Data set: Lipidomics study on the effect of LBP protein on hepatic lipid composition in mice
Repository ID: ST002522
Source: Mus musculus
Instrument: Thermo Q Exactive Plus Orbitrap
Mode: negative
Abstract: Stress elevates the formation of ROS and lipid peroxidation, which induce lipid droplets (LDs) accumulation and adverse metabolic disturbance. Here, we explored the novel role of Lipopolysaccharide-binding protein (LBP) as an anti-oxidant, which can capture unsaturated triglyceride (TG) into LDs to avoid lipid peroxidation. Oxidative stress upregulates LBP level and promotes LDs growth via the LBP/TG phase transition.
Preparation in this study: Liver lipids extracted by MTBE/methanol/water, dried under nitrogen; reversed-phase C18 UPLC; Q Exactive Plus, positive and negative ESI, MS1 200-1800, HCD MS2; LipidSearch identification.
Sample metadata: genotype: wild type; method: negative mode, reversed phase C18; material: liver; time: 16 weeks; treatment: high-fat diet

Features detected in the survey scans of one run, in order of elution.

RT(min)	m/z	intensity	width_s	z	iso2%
8.26	938.521	8.0e4	15	-	-
8.26	227.163	7.7e4	12	-	-
8.26	211.096	7.7e4	42	-	-
8.26	218.981	6.7e4	19	-	-
8.26	269.174	6.6e4	40	-	-
8.26	467.240	5.1e4	8	-	-
8.29	872.461	3.4e5	8	-	-
8.31	221.153	5.1e4	20	-	-
8.33	896.462	2.3e5	6	-	-
8.33	820.508	1.8e5	7	1	-
8.33	964.449	1.1e5	6	-	-
8.33	279.854	7.8e4	25	-	-
8.33	316.885	7.1e4	42	-	-
8.33	592.833	6.9e4	21	-	-
8.33	308.914	6.8e4	21	-	-
8.33	300.900	5.7e4	21	-	-
8.33	376.901	5.2e4	15	-	-
8.33	225.895	5.0e4	31	-	-
8.35	664.415	4.0e5	7	1	-
8.35	881.472	3.8e5	6	-	-
8.35	995.504	2.5e5	7	-	-
8.35	1063.489	1.3e5	7	-	-
8.35	390.889	1.1e5	21	-	-
8.35	384.859	8.0e4	22	-	-
8.35	316.872	5.1e4	20	-	-
8.35	257.101	4.7e4	7	-	-
8.38	733.478	1.3e5	6	-	-
8.38	700.477	9.8e4	36	-	-
8.38	341.267	8.4e4	14	-	-
8.38	267.195	6.3e4	22	-	-
8.40	1030.516	3.9e5	7	1	24
8.40	816.527	2.8e5	7	1	37
8.40	1098.501	2.0e5	7	1	-
8.40	1024.499	2.0e5	7	-	-
8.40	956.512	1.6e5	7	1	-
8.40	1092.485	1.6e5	7	1	-
8.40	952.502	1.5e5	6	-	-
8.40	878.517	1.4e5	6	-	-
8.40	206.639	1.4e5	6	-	-
8.40	843.544	1.1e5	6	-	-
8.40	1040.472	1.0e5	6	-	-
8.40	335.889	9.8e4	57	-	-
8.40	973.489	9.2e4	7	-	-
8.40	239.947	6.9e4	29	-	-
8.40	968.477	6.7e4	12	-	-
8.40	954.500	5.5e4	11	-	-
8.40	1036.467	5.5e4	7	-	-
8.40	566.833	4.8e4	20	-	-
8.40	245.101	4.5e4	22	-	-
8.43	900.570	3.4e5	7	1	-
8.43	748.486	3.0e5	7	-	-
8.43	880.526	2.1e5	6	1	-
8.43	1020.490	9.0e4	7	-	-
8.43	816.477	7.8e4	6	-	-
8.43	1046.488	7.0e4	12	-	-
8.43	206.890	6.4e4	6	-	-
8.43	390.867	6.1e4	22	-	-
8.43	232.930	4.9e4	21	-	-
8.43	289.127	4.8e4	22	-	-
8.43	396.889	4.7e4	18	-	-
8.43	267.071	4.7e4	10	-	-
8.45	215.020	1.5e5	42	-	-
8.45	280.936	1.4e5	163	-	-
8.45	225.111	7.9e4	32	-	-
8.45	238.930	7.7e4	20	-	-
8.45	249.806	7.3e4	20	-	-
8.45	839.500	7.0e4	10	-	-
8.45	346.015	6.4e4	19	-	-
8.45	670.466	6.4e4	11	-	-
8.47	939.517	3.8e5	7	1	-
8.47	778.564	2.0e5	5	1	-
8.47	953.533	1.5e5	6	-	-
8.47	1007.502	1.5e5	6	1	-
8.47	458.876	5.1e4	10	-	-
8.47	392.893	4.6e4	10	-	-
8.47	249.147	4.5e4	13	-	-
8.47	316.034	4.5e4	11	-	-
8.50	944.558	3.4e5	8	1	32
8.50	780.475	2.0e5	7	1	-
8.50	848.462	1.0e5	10	-	-
8.50	436.875	9.2e4	39	-	-
8.50	798.526	8.9e4	10	1	-
8.50	916.454	6.4e4	8	-	-
8.50	371.898	6.3e4	21	-	-
8.50	624.864	5.2e4	10	-	-
8.50	271.153	4.6e4	21	-	-
8.52	966.464	2.8e5	7	1	-
8.52	1398.801	1.9e5	7	1	-
8.52	1012.546	1.8e5	7	1	-
8.52	892.462	1.6e5	7	-	-
8.52	960.448	1.3e5	5	1	-
8.52	820.461	1.2e5	7	-	-
8.52	1034.451	1.1e5	8	-	-
8.52	276.797	1.1e5	10	-	-
8.52	1028.435	9.4e4	4	-	-
8.52	368.887	9.2e4	22	-	-
8.52	374.904	9.1e4	22	-	-
8.52	1102.438	7.4e4	5	-	-
8.52	468.893	7.4e4	22	-	-
8.52	510.878	7.3e4	21	-	-
